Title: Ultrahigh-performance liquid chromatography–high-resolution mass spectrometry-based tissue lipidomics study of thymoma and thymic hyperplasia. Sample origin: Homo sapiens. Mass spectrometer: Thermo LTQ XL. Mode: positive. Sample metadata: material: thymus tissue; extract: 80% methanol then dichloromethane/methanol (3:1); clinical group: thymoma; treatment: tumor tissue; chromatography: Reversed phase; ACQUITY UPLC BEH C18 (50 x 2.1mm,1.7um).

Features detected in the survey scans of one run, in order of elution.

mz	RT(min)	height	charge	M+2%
634.372	0.86	1.8e4	-	-
482.323	0.86	1.7e4	-	-
478.291	0.86	1.5e4	-	-
502.315	0.88	1.1e5	1	-
414.321	0.88	6.2e4	1	-
600.467	0.88	6.1e4	1	-
370.295	0.88	5.9e4	1	-
342.337	0.88	4.6e4	-	-
644.493	0.88	4.0e4	-	-
523.244	0.88	4.0e4	-	-
524.297	0.88	3.8e4	1	-
387.250	0.88	3.3e4	-	-
371.276	0.88	2.7e4	-	-
530.346	0.88	2.5e4	-	-
596.367	0.88	2.5e4	-	-
702.534	0.88	1.7e4	-	-
116.143	0.88	1.6e4	-	-
252.233	0.88	1.6e4	-	-
485.288	0.88	1.5e4	-	-
476.372	0.88	1.3e4	-	-
533.344	0.88	1.2e4	-	-
512.415	0.89	1.1e5	1	-
286.311	0.89	7.5e4	1	-
556.440	0.89	6.7e4	1	-
368.352	0.89	2.9e4	-	-
658.509	0.89	2.1e4	-	-
463.399	0.89	1.5e4	-	-
327.251	0.89	1.1e4	-	-
569.228	0.89	1.1e4	-	-
343.224	0.89	1.1e4	-	-
336.326	0.91	7.8e4	1	12
614.482	0.91	4.3e4	-	-
399.394	0.91	3.2e4	-	-
674.461	0.91	3.0e4	-	-
625.623	0.91	2.4e4	-	-
346.980	0.91	2.1e4	-	-
113.084	0.91	2.1e4	-	-
526.408	0.91	1.8e4	-	-
295.275	0.91	1.8e4	-	-
572.369	0.91	1.8e4	-	-
